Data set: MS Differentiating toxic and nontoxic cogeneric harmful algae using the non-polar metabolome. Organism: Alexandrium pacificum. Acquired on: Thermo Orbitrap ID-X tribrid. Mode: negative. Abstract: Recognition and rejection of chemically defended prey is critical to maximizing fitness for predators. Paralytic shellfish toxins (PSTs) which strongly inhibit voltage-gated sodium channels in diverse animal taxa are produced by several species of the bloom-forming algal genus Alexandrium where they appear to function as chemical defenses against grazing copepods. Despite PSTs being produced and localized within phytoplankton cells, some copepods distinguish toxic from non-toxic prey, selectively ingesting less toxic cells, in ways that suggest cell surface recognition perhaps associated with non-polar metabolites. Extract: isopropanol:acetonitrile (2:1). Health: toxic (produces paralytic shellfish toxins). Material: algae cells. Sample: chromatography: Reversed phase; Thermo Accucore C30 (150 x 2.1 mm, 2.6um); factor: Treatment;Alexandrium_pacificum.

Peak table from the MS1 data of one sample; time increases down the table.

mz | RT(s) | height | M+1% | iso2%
1610.031 | 325 | 4.6e5 | 141 | 67
703.497 | 325 | 1.8e5 | - | -
507.443 | 325 | 1.7e5 | 43 | -
693.531 | 325 | 1.4e5 | 43 | -
624.568 | 325 | 1.0e5 | - | -
797.630 | 325 | 9.9e4 | - | -
1352.028 | 326 | 5.1e5 | 104 | 42
1043.587 | 326 | 1.7e5 | - | -
743.583 | 326 | 1.5e5 | 63 | -
173.436 | 326 | 1.4e5 | - | -
509.459 | 326 | 1.3e5 | - | -
898.665 | 326 | 1.3e5 | - | -
1148.953 | 326 | 1.3e5 | - | -
593.082 | 326 | 1.2e5 | - | -
1059.493 | 326 | 1.1e5 | 81 | -
619.603 | 326 | 9.9e4 | - | -
1147.949 | 326 | 9.2e4 | - | -
453.395 | 326 | 8.8e4 | - | -
869.561 | 326 | 3.3e5 | 46 | -
521.495 | 326 | 1.9e5 | 41 | -
1636.045 | 326 | 1.7e5 | 147 | 97
947.678 | 326 | 1.6e5 | - | -
897.662 | 326 | 1.4e5 | - | -
1163.381 | 326 | 1.4e5 | - | -
791.545 | 326 | 1.3e5 | - | -
691.515 | 326 | 1.3e5 | - | -
1291.884 | 327 | 4.8e5 | 99 | 58
367.358 | 327 | 3.0e5 | 31 | -
1007.865 | 327 | 2.4e5 | 86 | 31
995.663 | 327 | 1.2e5 | - | -
759.587 | 327 | 1.1e5 | - | -
913.534 | 327 | 8.8e4 | 84 | -
1041.581 | 328 | 5.5e5 | 72 | 26
467.284 | 328 | 3.1e5 | 32 | -
1406.019 | 328 | 1.4e5 | 101 | -
1019.663 | 328 | 1.2e5 | - | -
1634.068 | 328 | 1.1e5 | 155 | -
825.498 | 328 | 4.7e5 | 60 | 19
1378.044 | 328 | 4.3e5 | 119 | 63
1289.905 | 328 | 3.9e5 | 74 | 50
1033.881 | 328 | 3.8e5 | 60 | 26
735.589 | 328 | 2.2e5 | 45 | -
900.621 | 328 | 1.9e5 | 38 | -
1082.774 | 328 | 1.5e5 | 68 | -
537.526 | 328 | 1.5e5 | - | -
689.645 | 328 | 1.4e5 | - | -
858.595 | 328 | 1.3e5 | 44 | -
844.571 | 328 | 9.9e4 | - | -
790.629 | 328 | 9.6e4 | - | -
1380.021 | 329 | 2.1e5 | 84 | 55
887.626 | 329 | 9.0e4 | - | -
577.520 | 329 | 2.1e5 | 49 | -
1432.036 | 329 | 9.6e4 | 141 | -
1406.038 | 330 | 1.6e5 | 99 | 59
785.603 | 330 | 1.0e5 | - | -
294.950 | 330 | 9.5e4 | - | -
248.961 | 330 | 4.1e5 | - | -
823.515 | 330 | 2.5e5 | 59 | -
707.656 | 330 | 2.2e5 | 48 | -
761.605 | 330 | 1.4e5 | 53 | -
1504.092 | 330 | 1.0e5 | 125 | 57
880.579 | 331 | 2.6e5 | - | -
951.545 | 331 | 2.4e5 | - | -
854.558 | 331 | 9.6e4 | 52 | -
858.548 | 332 | 1.5e5 | 49 | -
595.542 | 333 | 9.2e4 | 60 | -
952.550 | 333 | 3.5e5 | 40 | -
345.104 | 333 | 1.7e5 | - | -
808.541 | 334 | 9.5e4 | - | -
1020.539 | 334 | 1.0e5 | - | -
694.563 | 335 | 3.6e5 | 45 | -
867.570 | 335 | 9.8e4 | 51 | -
759.578 | 335 | 9.2e4 | - | -
935.558 | 335 | 8.6e4 | - | -
433.012 | 335 | 8.5e4 | - | -
789.565 | 335 | 5.1e5 | 37 | -
719.594 | 335 | 2.3e5 | 41 | -
799.582 | 335 | 2.1e5 | 78 | -
696.471 | 335 | 1.5e5 | - | -
823.609 | 335 | 1.3e5 | 56 | -
856.607 | 335 | 1.1e5 | - | -
639.393 | 335 | 9.0e4 | - | -
745.610 | 336 | 2.6e5 | 39 | -
787.594 | 336 | 2.2e5 | 48 | -
970.545 | 336 | 2.1e5 | 51 | -
955.535 | 336 | 2.0e5 | - | -
645.495 | 336 | 1.9e5 | - | -
745.599 | 336 | 1.8e5 | 66 | -
677.572 | 336 | 1.3e5 | 45 | -
397.889 | 336 | 1.2e5 | - | -
1097.694 | 336 | 1.2e5 | 88 | -
677.479 | 336 | 9.9e4 | - | -
1179.942 | 336 | 2.6e5 | 71 | 28
585.473 | 336 | 2.4e5 | 36 | -
1152.945 | 336 | 2.0e5 | - | -
981.524 | 336 | 1.3e5 | - | -
757.562 | 336 | 1.1e5 | 59 | -
672.534 | 336 | 8.7e4 | - | -
525.465 | 337 | 1.5e5 | - | -
841.656 | 337 | 8.6e4 | - | -
1088.664 | 338 | 2.4e5 | - | -
773.620 | 338 | 1.8e5 | 64 | -
674.503 | 338 | 1.3e5 | 34 | -
610.541 | 338 | 1.2e5 | 49 | -
619.019 | 338 | 1.1e5 | - | -
997.693 | 338 | 9.4e4 | 83 | -
1010.647 | 338 | 9.4e4 | - | -
942.660 | 338 | 2.9e5 | - | -
1205.957 | 338 | 1.3e5 | 78 | 38
1178.961 | 338 | 1.0e5 | - | -
1121.694 | 338 | 8.6e4 | 105 | -
1015.976 | 339 | 2.5e5 | 49 | 23
1179.958 | 339 | 3.4e5 | 80 | -
535.474 | 339 | 2.8e5 | 32 | -
1860.379 | 339 | 2.1e5 | 99 | 71
805.620 | 339 | 1.9e5 | 71 | -
881.651 | 339 | 1.5e5 | 79 | -
892.658 | 339 | 9.0e4 | 78 | -
943.664 | 340 | 1.5e5 | 52 | -
733.610 | 340 | 1.3e5 | 56 | -
1091.992 | 340 | 1.2e5 | 62 | -
1204.977 | 340 | 1.1e5 | - | -
535.511 | 340 | 9.5e4 | - | -
611.489 | 340 | 4.3e5 | 37 | -
1205.974 | 340 | 3.8e5 | 73 | 33
1089.667 | 340 | 1.8e5 | - | -
1231.973 | 340 | 1.7e5 | 86 | -
591.535 | 340 | 1.4e5 | - | -
761.703 | 340 | 8.6e4 | - | -
759.626 | 341 | 2.5e5 | 44 | -
733.672 | 341 | 1.8e5 | - | -
847.646 | 341 | 1.3e5 | 52 | -
691.599 | 341 | 3.1e5 | 55 | 17
737.536 | 341 | 2.3e5 | 43 | -
691.661 | 341 | 2.0e5 | - | -
691.552 | 341 | 1.6e5 | 61 | -
704.664 | 341 | 1.4e5 | - | -
750.550 | 341 | 1.1e5 | - | -
747.687 | 341 | 1.1e5 | - | -
681.531 | 341 | 1.0e5 | - | -
715.646 | 341 | 9.4e4 | - | -
601.460 | 341 | 8.9e4 | - | -
745.578 | 342 | 3.5e5 | 57 | -
708.578 | 342 | 2.6e5 | 38 | -
1248.311 | 342 | 2.5e5 | 98 | 72
781.543 | 342 | 2.3e5 | 46 | -
705.677 | 342 | 2.0e5 | 48 | -
173.436 | 342 | 1.5e5 | - | -
727.507 | 342 | 1.4e5 | 42 | 45
721.672 | 342 | 1.4e5 | 54 | -
1218.039 | 342 | 1.3e5 | 62 | -
528.511 | 342 | 1.2e5 | - | -
1434.031 | 342 | 1.0e5 | 102 | -
631.603 | 342 | 9.4e4 | - | -
351.008 | 342 | 9.3e4 | - | -
793.668 | 342 | 8.7e4 | - | -
751.584 | 343 | 5.6e5 | 47 | 10
593.487 | 343 | 5.2e5 | 35 | -
1032.018 | 343 | 3.6e5 | 67 | -
595.542 | 343 | 2.6e5 | 44 | -
591.404 | 343 | 2.5e5 | 42 | -
547.399 | 343 | 1.8e5 | - | -
807.578 | 343 | 1.5e5 | 52 | -
703.494 | 343 | 1.1e5 | - | -
869.628 | 343 | 8.7e4 | - | -
542.492 | 343 | 3.2e5 | 37 | -
565.405 | 343 | 3.2e5 | 32 | -
893.508 | 343 | 2.7e5 | 69 | -
564.408 | 343 | 2.1e5 | - | -
703.661 | 343 | 2.0e5 | - | -
541.488 | 343 | 1.9e5 | - | -
1247.311 | 343 | 1.9e5 | - | -
717.615 | 343 | 1.8e5 | 51 | -
259.002 | 343 | 1.5e5 | - | -
590.408 | 343 | 1.5e5 | - | -
687.520 | 343 | 9.8e4 | - | -
731.527 | 344 | 5.0e5 | 37 | -
767.571 | 344 | 4.5e5 | 64 | 35
705.512 | 344 | 3.2e5 | 42 | -
1490.058 | 344 | 2.5e5 | 90 | 49
730.531 | 344 | 1.6e5 | - | -
794.590 | 344 | 1.2e5 | - | -
677.492 | 344 | 1.2e5 | - | -
247.000 | 344 | 9.4e4 | - | -
665.494 | 344 | 9.1e4 | - | -
370.994 | 344 | 8.8e4 | - | -
891.578 | 344 | 4.2e5 | 61 | 16
845.588 | 344 | 4.1e5 | 50 | -
248.961 | 344 | 2.6e5 | - | -
1716.143 | 344 | 1.3e5 | 116 | 108
1626.063 | 344 | 1.1e5 | 106 | 80
865.562 | 344 | 9.0e4 | - | -
356.998 | 344 | 8.7e4 | - | -
723.484 | 345 | 2.0e5 | 37 | -
628.552 | 345 | 1.1e5 | - | -
1000.530 | 346 | 1.7e5 | 64 | -
691.500 | 346 | 1.6e5 | 60 | -
799.515 | 346 | 1.6e5 | 54 | -
212.911 | 346 | 1.4e5 | - | -
773.499 | 346 | 9.9e4 | - | -
